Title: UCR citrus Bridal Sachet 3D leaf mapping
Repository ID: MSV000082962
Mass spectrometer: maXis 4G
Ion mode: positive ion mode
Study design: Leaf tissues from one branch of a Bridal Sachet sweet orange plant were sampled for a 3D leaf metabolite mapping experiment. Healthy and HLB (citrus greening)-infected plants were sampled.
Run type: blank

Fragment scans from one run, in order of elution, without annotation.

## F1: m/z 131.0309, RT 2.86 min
>33%: 131.0317 | 8-33%: 99.0271 | <8%: 123.0141; 99.0063; 113.0587

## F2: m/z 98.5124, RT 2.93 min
>33%: 96.0106; 87.0067

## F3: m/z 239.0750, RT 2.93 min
>33%: 131.0300 | 8-33%: 217.0391; 133.0337; 149.0077; 215.0087; 198.9959; 218.0267; 230.0292; 159.0630 | <8%: 132.0307; 226.9268; 154.9874; 228.9217; 149.0411

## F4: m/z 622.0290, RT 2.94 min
>33%: 622.0289 | 8-33%: 539.9950; 265.9441; 173.9859; 87.0998; 179.0100; 500.8085; 233.9703; 250.9161; 504.8608; 365.1714; 275.8882; 413.9320; 415.9794

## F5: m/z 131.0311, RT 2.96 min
>33%: 131.0293 | 8-33%: 97.9678; 122.0169 | <8%: 113.9663; 121.9647

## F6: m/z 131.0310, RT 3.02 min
>33%: 131.0313 | 8-33%: 113.9732; 89.9428; 128.0392 | <8%: 126.9942; 118.9009; 129.0473; 110.0843

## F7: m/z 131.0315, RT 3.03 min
>33%: 131.0324 | 8-33%: 112.9804 | <8%: 119.0109; 79.0000; 106.0090; 125.9090

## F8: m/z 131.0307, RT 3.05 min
>33%: 131.0300 | 8-33%: 113.9635; 109.0276 | <8%: 97.0236; 106.9877; 96.0097; 109.9550; 120.0439; 119.0138

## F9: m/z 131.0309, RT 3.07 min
>33%: 131.0314 | 8-33%: 108.0426; 99.0075; 119.0124 | <8%: 113.9665; 120.0125; 99.9501

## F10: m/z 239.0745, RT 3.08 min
>33%: 131.0308 | 8-33%: 182.9543; 207.1334; 221.0696; 217.0365; 132.0269; 177.0076; 133.0133; 152.9276; 124.9739; 167.9888 | <8%: 223.8902; 165.1095; 131.0002

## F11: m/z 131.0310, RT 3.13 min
>33%: 131.0299 | 8-33%: 99.0070; 98.0216; 108.0140 | <8%: 113.9633; 119.0139; 128.9507; 97.0281

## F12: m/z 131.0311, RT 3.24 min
>33%: 131.0310 | 8-33%: 125.9589; 107.0239; 129.0498; 97.0126; 97.0244 | <8%: 113.9674; 106.9922; 122.0174; 118.0303; 121.9643

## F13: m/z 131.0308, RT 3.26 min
>33%: 131.0300 | 8-33%: 128.0525; 102.0922; 99.0037; 80.0065 | <8%: 128.0317

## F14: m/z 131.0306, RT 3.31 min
>33%: 131.0301 | 8-33%: 118.0477; 105.0215; 106.9945 | <8%: 113.9622; 116.0017; 91.0990; 125.9624; 99.0033; 104.0233

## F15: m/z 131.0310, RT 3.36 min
>33%: 131.0308 | 8-33%: 108.0422; 86.0229; 129.0590; 97.0074

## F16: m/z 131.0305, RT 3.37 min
>33%: 131.0297 | 8-33%: 118.0272; 126.0445; 97.0221 | <8%: 119.0121; 106.0257

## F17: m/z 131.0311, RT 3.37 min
>33%: 131.0312 | 8-33%: 113.9643; 112.9938; 97.0185; 108.0112 | <8%: 99.0041; 115.9859; 122.0202; 119.9510

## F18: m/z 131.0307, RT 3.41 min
>33%: 131.0293 | 8-33%: 96.0292; 99.0178; 120.0413; 116.0033; 129.0365 | <8%: 98.9882; 99.0041; 84.9598; 113.0323; 113.9535; 121.0341; 113.9660; 97.0083

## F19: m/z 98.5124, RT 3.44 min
>33%: 87.0067; 96.0053; 88.0235; 87.0661; 97.0079

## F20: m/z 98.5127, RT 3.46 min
>33%: 98.5122; 96.5342 | 8-33%: 87.0038; 87.5042; 89.5141; 90.5283 | <8%: 81.4991; 96.0087; 95.5249

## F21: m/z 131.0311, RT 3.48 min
>33%: 131.0296 | 8-33%: 90.0257; 119.0297; 113.0759; 76.0165; 109.0266; 120.0371; 122.0125; 99.0041

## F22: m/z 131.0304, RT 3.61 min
>33%: 131.0303 | 8-33%: 113.9642; 81.0300; 122.0217; 108.9106 | <8%: 115.9173

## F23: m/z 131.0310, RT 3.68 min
>33%: 131.0305 | 8-33%: 99.0086 | <8%: 88.9514; 119.0327

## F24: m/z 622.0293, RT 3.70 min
>33%: 622.0273 | 8-33%: 539.9965; 351.9621; 285.9488; 460.0829; 245.9406; 434.9625; 214.9912; 399.3859; 404.1633; 508.9096; 419.7868; 274.9120; 229.9139

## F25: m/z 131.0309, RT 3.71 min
>33%: 131.0314 | 8-33%: 119.0282; 127.0391; 112.9877; 113.9670; 117.9463 | <8%: 99.0051; 91.0214

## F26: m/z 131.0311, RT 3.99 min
>33%: 131.0306 | 8-33%: 122.0283; 129.0316; 116.9859 | <8%: 100.9929; 120.0258; 97.0349; 89.9385; 99.0053; 117.9484

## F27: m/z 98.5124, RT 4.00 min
>33%: 87.0052 | 8-33%: 96.0163; 96.1098; 96.0013

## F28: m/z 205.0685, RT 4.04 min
>33%: 99.0059 | 8-33%: 200.0983; 139.0577; 107.0872; 128.0151; 198.1113; 123.9994; 163.1121; 98.9446; 134.0398; 185.0957; 158.0502; 186.0045; 189.9994

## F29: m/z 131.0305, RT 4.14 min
>33%: 131.0300 | 8-33%: 80.0250; 97.0218; 118.0337; 89.9406; 107.9526; 107.0246 | <8%: 99.0043; 125.9601

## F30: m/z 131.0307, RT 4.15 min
>33%: 131.0325 | 8-33%: 113.9653; 97.0087; 113.9506 | <8%: 120.0244

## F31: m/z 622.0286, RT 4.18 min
>33%: 622.0266 | 8-33%: 396.9397; 233.0076; 288.8506; 161.0042; 125.0325; 259.9060; 324.9695; 366.3438; 536.1987; 191.9857; 299.1508; 391.9678; 405.8189

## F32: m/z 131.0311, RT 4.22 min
>33%: 131.0310 | 8-33%: 111.0173; 98.0200; 118.0355; 119.0108; 86.0962; 90.9458 | <8%: 97.0310; 97.0085

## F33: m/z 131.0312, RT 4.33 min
>33%: 131.0318 | 8-33%: 99.0069 | <8%: 113.0538; 100.9422; 121.9618; 112.9885

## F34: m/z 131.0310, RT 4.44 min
>33%: 131.0313 | 8-33%: 111.0277; 109.5232

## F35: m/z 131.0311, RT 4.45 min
>33%: 131.0324 | 8-33%: 112.9938; 113.9614; 109.0304

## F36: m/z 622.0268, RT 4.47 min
>33%: 622.0264 | 8-33%: 252.9366; 447.0423; 243.9380; 247.9312; 506.8388 | <8%: 289.0740; 290.9240; 228.9545; 250.9246; 125.9894; 203.9728; 245.9368; 227.9268

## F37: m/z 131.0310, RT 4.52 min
>33%: 131.0298 | 8-33%: 85.0231; 118.0356; 119.0221; 116.0037; 121.9667

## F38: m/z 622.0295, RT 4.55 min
>33%: 622.0321 | 8-33%: 539.9973; 241.9566 | <8%: 370.8632; 603.0648; 228.9073; 607.0158; 230.9372; 442.3561; 494.3593; 331.9506; 399.6938; 190.9721; 243.9482

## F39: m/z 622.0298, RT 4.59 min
>33%: 622.0286 | 8-33%: 488.9716; 236.0480; 539.9968; 227.9396; 274.9458; 428.8545; 393.9816; 526.6027; 289.9630; 160.0285; 307.9043; 331.9722; 291.9163

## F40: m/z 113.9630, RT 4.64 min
>33%: 113.9640 | 8-33%: 108.9576; 90.9493

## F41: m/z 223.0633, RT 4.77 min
>33%: 223.0636 | 8-33%: 198.1250; 146.0500; 218.0589; 149.0613; 219.0212; 204.1438; 176.0209 | <8%: 175.0709; 119.0853; 163.0249; 207.0887; 198.9719; 207.0345

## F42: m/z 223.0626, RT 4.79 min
>33%: 223.0646 | 8-33%: 157.0240; 210.0103; 217.0207; 209.0982; 209.9494; 176.9557; 202.9969; 177.8906; 181.0619; 212.2349; 221.0323; 115.0393; 171.0793

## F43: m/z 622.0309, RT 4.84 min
>33%: 622.0270 | 8-33%: 539.9974; 245.9309; 244.9294; 261.0581; 414.8326; 447.4690; 373.9813 | <8%: 498.7919; 375.9240; 212.9061; 265.9476; 365.4034; 505.5935

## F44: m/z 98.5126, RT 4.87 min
>33%: 87.0026; 95.0184; 88.0218

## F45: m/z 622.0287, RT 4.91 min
>33%: 622.0255 | 8-33%: 351.9617; 247.9312; 468.0267; 477.9886; 218.0439; 520.0117; 116.0019; 413.9756; 164.9577; 290.9298; 324.8573; 380.9703; 430.8476

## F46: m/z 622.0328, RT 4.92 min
>33%: 622.0321 | 8-33%: 539.9866; 287.9497 | <8%: 245.9382; 142.9986; 409.0682; 620.2370; 288.9893; 302.0103; 255.1371; 573.4713; 143.9973; 243.9380; 139.0101

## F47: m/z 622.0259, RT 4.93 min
>33%: 622.0296 | 8-33%: 287.9409; 204.9738; 213.0895; 351.0301; 165.0212; 460.4987; 446.4680; 243.9403; 286.9353; 458.0096; 264.9242; 270.8777; 456.0032

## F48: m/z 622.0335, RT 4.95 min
>33%: 622.0265 | 8-33%: 308.9314; 605.0145; 351.8466; 407.9241; 248.9315; 583.5287; 250.9112; 289.9968; 394.8398; 602.0272 | <8%: 249.8608; 290.9354; 249.9231

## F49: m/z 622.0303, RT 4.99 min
>33%: 622.0266 | 8-33%: 477.9836; 539.9910; 413.9706; 250.9088; 171.9617; 289.9453; 447.0244; 124.0062; 161.0004; 244.9178; 515.4058; 252.9267; 507.8253

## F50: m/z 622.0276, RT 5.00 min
>33%: 622.0284 | 8-33%: 311.9438; 329.9626; 243.9353; 289.9424; 186.9664; 245.9344; 460.4259; 578.0516; 617.7321; 241.9463; 513.4558; 430.8479; 455.9474

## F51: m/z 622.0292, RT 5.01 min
>33%: 622.0272 | 8-33%: 539.9946; 393.9662; 457.9795; 351.9476; 331.9390; 424.3189; 458.5139; 247.9308; 399.1555; 591.5751; 181.9511 | <8%: 497.0681; 532.0162

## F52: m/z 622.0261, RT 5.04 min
>33%: 622.0265 | 8-33%: 540.0128; 413.9733; 489.4748; 224.0015; 245.9347; 430.8526; 393.9776; 449.9485; 245.9082; 351.3012; 473.9981; 195.0213; 204.9613

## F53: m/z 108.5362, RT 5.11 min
>33%: 105.0257; 96.0106; 87.0065; 97.0257

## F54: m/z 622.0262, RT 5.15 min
>33%: 622.0327 | 8-33%: 540.0055; 243.9329; 495.5762; 326.9923; 263.9450; 294.0211; 558.0150 | <8%: 336.9529; 511.0101; 239.0342; 308.8727; 433.9769; 257.0585

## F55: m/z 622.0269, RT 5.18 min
>33%: 622.0295 | 8-33%: 248.9129; 289.9429; 540.0168; 204.9774; 252.9306; 269.9258; 326.3688; 208.9656; 245.9393; 247.9276; 274.9314; 458.8100; 557.9946

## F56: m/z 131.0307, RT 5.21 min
>33%: 131.0311 | 8-33%: 121.9689; 109.0260; 97.0211; 100.9944; 118.0307; 99.0044 | <8%: 113.9631; 126.9672; 127.0415

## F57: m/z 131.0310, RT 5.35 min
>33%: 131.0311 | 8-33%: 97.0068; 90.9468; 116.0049; 88.9623 | <8%: 108.0110

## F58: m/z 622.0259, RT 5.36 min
>33%: 622.0291 | 8-33%: 540.0061; 558.0104; 311.9480; 482.8250; 523.9545 | <8%: 137.0127; 534.4445; 548.5148; 243.9391; 532.0151; 430.4330; 124.0356; 535.7935

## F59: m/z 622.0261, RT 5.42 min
>33%: 622.0284 | 8-33%: 343.3591; 356.8882; 455.9655; 188.0081; 245.9005; 351.9586 | <8%: 416.3844; 174.9913; 482.8860; 416.9493; 540.0143; 585.4244; 244.9293

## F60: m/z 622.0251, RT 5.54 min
>33%: 622.0305 | 8-33%: 540.0071; 558.0485; 571.4907; 507.3841; 332.9358; 311.9206; 247.9211; 271.9858; 514.3719; 533.3393; 354.2377; 162.9641; 212.9154

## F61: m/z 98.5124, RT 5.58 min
>33%: 88.0247; 92.9984; 96.0182; 90.9491; 90.9804

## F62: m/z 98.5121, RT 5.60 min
>33%: 87.0035; 78.0022; 95.0117 | 8-33%: 96.0107

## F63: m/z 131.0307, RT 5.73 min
>33%: 131.0304 | 8-33%: 119.0228; 122.0644; 113.9607; 98.0176; 109.0269 | <8%: 102.0122; 115.8626

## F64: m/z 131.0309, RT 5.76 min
>33%: 131.0310 | 8-33%: 127.0380 | <8%: 86.0948

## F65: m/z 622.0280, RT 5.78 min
>33%: 622.0312 | 8-33%: 378.9793; 311.9311; 245.9345; 268.9982; 553.9768; 185.9506; 304.0497; 474.5295; 246.9157; 399.0081; 479.9971; 423.1649; 500.9466

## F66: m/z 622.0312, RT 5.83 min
>33%: 622.0307 | 8-33%: 540.0009; 290.9297; 171.0391; 223.9009; 478.9746; 455.9789 | <8%: 194.9518; 204.9778; 245.9417; 507.4940; 323.8911; 475.8919; 489.7030

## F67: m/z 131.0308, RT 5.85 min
>33%: 131.0300 | 8-33%: 128.0191; 113.9630; 125.0317; 121.9662 | <8%: 112.9883

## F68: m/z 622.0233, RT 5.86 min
>33%: 622.0313 | 8-33%: 285.9477; 132.9637; 468.0087; 415.9430; 184.9859; 496.8477; 277.1816; 246.9843; 342.8027 | <8%: 241.9358; 509.8540; 327.9538; 83.0218

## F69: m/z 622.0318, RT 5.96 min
>33%: 622.0275 | 8-33%: 540.0138; 212.9184; 288.9267; 191.9573; 237.1322; 492.0569; 117.9943; 463.7761; 457.3697; 205.9084; 235.0878; 433.9854; 377.9211

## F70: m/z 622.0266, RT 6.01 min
>33%: 622.0320 | 8-33%: 395.9884; 267.9370; 313.9122; 278.9821; 452.2357; 539.4203; 292.8496; 245.9350; 475.9812; 220.9310; 479.0204 | <8%: 185.9807; 367.7802

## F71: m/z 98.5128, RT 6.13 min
>33%: 87.0077; 96.0098; 93.0205

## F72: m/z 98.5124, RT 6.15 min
>33%: 96.0088; 87.0042; 95.0131 | 8-33%: 87.0210

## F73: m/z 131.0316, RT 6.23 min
>33%: 131.0299 | 8-33%: 113.9649; 106.0171; 78.9983; 120.0314; 125.9572 | <8%: 118.0318; 108.9175; 90.9048

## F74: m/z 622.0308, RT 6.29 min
>33%: 622.0283 | 8-33%: 269.9353; 540.0499; 475.9991; 477.9776; 115.0733; 305.9804; 426.8793; 248.9169; 540.0129 | <8%: 349.9695; 144.9553; 530.9744; 540.9866

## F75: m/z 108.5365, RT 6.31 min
>33%: 87.0049; 98.0123; 95.0109 | 8-33%: 96.0017; 90.9048

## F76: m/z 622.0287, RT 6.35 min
>33%: 622.0267 | 8-33%: 226.9837; 540.0117; 316.8888; 331.9648; 371.9649; 378.7742; 493.4432; 380.3780; 588.3312; 259.8915; 486.3809; 464.3877; 330.0220

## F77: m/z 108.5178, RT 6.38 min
>33%: 86.0090; 97.0294; 106.0346

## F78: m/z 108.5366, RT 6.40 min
>33%: 96.0098; 87.0046; 98.0163; 97.9377; 107.0202; 97.0258; 105.0145 | 8-33%: 98.0362; 98.1054; 97.9085

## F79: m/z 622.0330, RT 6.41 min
>33%: 245.9315; 600.0467; 111.0426; 449.9716; 570.3661; 164.9617; 360.9977; 311.9454; 562.8992; 287.9473; 177.0359; 266.9337; 413.9812; 189.0444

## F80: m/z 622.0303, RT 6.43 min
>33%: 622.0270 | 8-33%: 476.0112; 309.9480; 314.8347; 558.0217; 212.9075; 140.0646; 227.9146; 329.9532; 217.0562; 247.0789; 531.9464; 350.9398; 457.9425

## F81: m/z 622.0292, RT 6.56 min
>33%: 622.0267 | 8-33%: 540.0035; 456.0203; 246.9165; 411.9613; 406.0402; 169.9554; 475.9821; 311.9467; 351.9542; 610.0064 | <8%: 299.9191; 324.9394; 492.8431

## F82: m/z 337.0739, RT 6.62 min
>33%: 337.0707 | 8-33%: 220.0228; 247.0672; 316.6945; 151.9949; 260.9186 | <8%: 97.0091; 299.9544; 216.0425; 243.1222; 258.1011; 199.0322; 273.1397; 247.1955

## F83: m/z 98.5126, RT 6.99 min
>33%: 96.0098; 88.0273; 87.0018 | 8-33%: 77.0017; 97.0026

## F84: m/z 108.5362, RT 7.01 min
>33%: 98.5120 | 8-33%: 97.5160; 105.5366; 87.0042; 89.5094; 98.0110; 106.5341; 95.5125; 100.3396

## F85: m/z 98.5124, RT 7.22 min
>33%: 98.5122 | 8-33%: 96.5304; 87.0031; 96.0112; 86.5189; 88.0082; 85.5191; 93.5625; 78.5074; 89.5135; 96.7450 | <8%: 88.2029

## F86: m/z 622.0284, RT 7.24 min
>33%: 622.0325 | 8-33%: 146.1000; 356.4139; 489.9721; 252.9263; 351.9712; 227.9280; 342.0227; 370.2621; 540.0004; 228.9336; 393.1204; 356.9592 | <8%: 216.9252

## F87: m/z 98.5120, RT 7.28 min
>33%: 98.5122 | 8-33%: 96.0096; 96.5342; 90.2881; 88.0193; 89.5211 | <8%: 91.5215

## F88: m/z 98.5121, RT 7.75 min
>33%: 96.0070; 87.0799 | 8-33%: 87.0047

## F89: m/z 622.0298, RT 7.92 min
>33%: 622.0300 | 8-33%: 524.4097; 540.0035; 177.0665; 438.4352; 385.2574; 519.8953; 599.1577 | <8%: 289.9387; 413.9777; 532.9704; 157.0646; 185.9455; 90.9735

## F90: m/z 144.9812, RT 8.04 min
>33%: 121.9677; 144.9817 | 8-33%: 134.0589; 123.9631 | <8%: 133.0558; 122.9597; 118.0329; 84.9390; 115.9963; 133.9629; 88.9603; 124.0679; 122.0483; 131.9584

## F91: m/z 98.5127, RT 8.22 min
>33%: 76.9347; 96.0079; 88.0240
